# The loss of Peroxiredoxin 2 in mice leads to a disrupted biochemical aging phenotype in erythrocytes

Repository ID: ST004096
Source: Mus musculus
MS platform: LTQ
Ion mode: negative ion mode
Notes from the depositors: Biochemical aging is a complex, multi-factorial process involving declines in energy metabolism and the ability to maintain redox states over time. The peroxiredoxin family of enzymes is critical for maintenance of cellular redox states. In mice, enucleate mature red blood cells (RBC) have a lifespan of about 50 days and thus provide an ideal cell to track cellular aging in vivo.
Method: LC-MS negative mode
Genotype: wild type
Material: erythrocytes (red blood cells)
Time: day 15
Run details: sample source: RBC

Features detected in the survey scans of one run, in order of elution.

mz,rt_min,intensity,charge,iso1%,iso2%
466.3,6.29,2.2e3,-,-,-
688.6,6.30,1.5e3,-,-,-
250.7,6.31,1.2e4,-,-,-
356.8,6.31,8.8e3,1,29,-
308.3,6.31,3.6e3,-,-,-
355.7,6.31,2.4e3,-,-,-
433.4,6.31,1.9e3,-,-,-
400.9,6.31,1.1e4,-,-,-
250.3,6.31,8.4e3,-,-,-
312.5,6.31,6.8e3,-,-,-
384.6,6.31,3.8e3,-,-,-
370.8,6.31,3.5e3,-,-,-
502.4,6.31,3.5e3,-,-,-
430.4,6.31,3.4e3,-,-,-
266.5,6.31,3.4e3,-,-,-
323.4,6.31,2.3e3,-,-,-
452.4,6.31,1.6e3,-,-,-
539.7,6.31,1.4e3,-,-,-
608.1,6.31,1.3e3,-,-,-
147.2,6.32,1.5e4,-,-,-
440.4,6.32,9.2e3,-,-,-
334.6,6.32,8.4e3,-,-,-
429.5,6.32,4.9e3,-,-,-
461.2,6.32,3.3e3,-,-,-
371.2,6.32,2.9e3,-,-,-
431.7,6.32,2.8e3,-,-,-
455.7,6.32,2.7e3,-,-,-
470.2,6.32,2.7e3,-,-,-
288.1,6.32,2.1e3,-,-,-
479.8,6.32,2.1e3,-,-,-
527.1,6.32,1.4e3,-,-,-
386.7,6.33,3.7e3,-,-,-
376.3,6.33,3.6e3,-,-,-
462.7,6.33,3.5e3,-,-,-
448.4,6.33,3.2e3,-,-,-
468.5,6.33,2.4e3,-,-,-
444.8,6.33,2.4e3,-,-,-
450.5,6.33,1.4e3,-,-,-
594.1,6.33,1.4e3,-,-,-
536.0,6.33,1.3e3,-,-,-
304.4,6.33,4.4e3,-,-,-
156.2,6.33,3.6e3,-,-,-
387.8,6.33,3.5e3,-,-,-
347.1,6.33,2.0e3,-,-,-
498.5,6.33,1.6e3,-,-,-
596.4,6.33,1.4e3,-,-,-
403.9,6.34,3.8e3,-,-,-
307.2,6.34,3.7e3,-,-,-
517.8,6.34,3.0e3,-,-,-
422.9,6.34,2.9e3,-,-,-
476.0,6.34,2.7e3,-,-,-
500.5,6.34,2.6e3,-,-,-
587.7,6.34,2.5e3,-,-,-
546.8,6.34,2.2e3,-,-,-
377.4,6.34,2.2e3,-,-,-
589.9,6.34,2.0e3,-,-,-
150.2,6.35,1.5e4,-,-,-
242.4,6.35,1.3e4,-,-,-
286.5,6.35,8.0e3,-,-,-
274.2,6.35,7.1e3,-,-,-
418.5,6.35,6.7e3,-,-,-
338.4,6.35,6.5e3,-,-,-
245.1,6.35,6.1e3,-,-,-
273.0,6.35,6.1e3,-,-,-
260.0,6.35,5.0e3,-,-,-
226.1,6.35,4.3e3,-,-,-
342.5,6.35,3.9e3,-,-,-
238.2,6.35,3.3e3,-,-,-
350.5,6.35,3.0e3,-,-,-
387.3,6.35,2.9e3,-,-,-
469.1,6.35,2.5e3,-,-,-
482.5,6.35,2.2e3,-,-,-
523.7,6.35,2.2e3,-,-,-
456.9,6.35,2.1e3,-,-,-
685.5,6.35,1.7e3,-,-,-
559.5,6.35,1.6e3,-,-,-
628.3,6.35,1.4e3,-,-,-
104.2,6.35,1.5e4,-,-,-
251.2,6.35,1.2e4,-,-,-
329.2,6.35,7.4e3,-,-,-
302.4,6.35,6.6e3,-,-,-
418.1,6.35,5.6e3,-,-,-
266.4,6.35,4.6e3,-,-,-
428.3,6.35,2.9e3,-,-,-
484.5,6.35,2.7e3,-,-,-
564.8,6.35,2.2e3,-,-,-
383.9,6.35,2.0e3,-,-,-
501.8,6.35,1.9e3,-,-,-
655.8,6.35,1.5e3,-,-,-
557.6,6.35,1.3e3,-,-,-
228.3,6.36,1.2e4,-,-,-
363.0,6.36,5.0e3,-,-,-
479.3,6.36,3.0e3,-,-,-
388.7,6.36,2.7e3,-,-,-
492.9,6.36,2.4e3,-,-,-
443.7,6.36,2.3e3,-,-,-
575.8,6.36,2.0e3,-,-,-
566.6,6.36,1.8e3,-,-,-
421.7,6.36,1.5e3,-,-,-
508.1,6.36,1.4e3,-,-,-
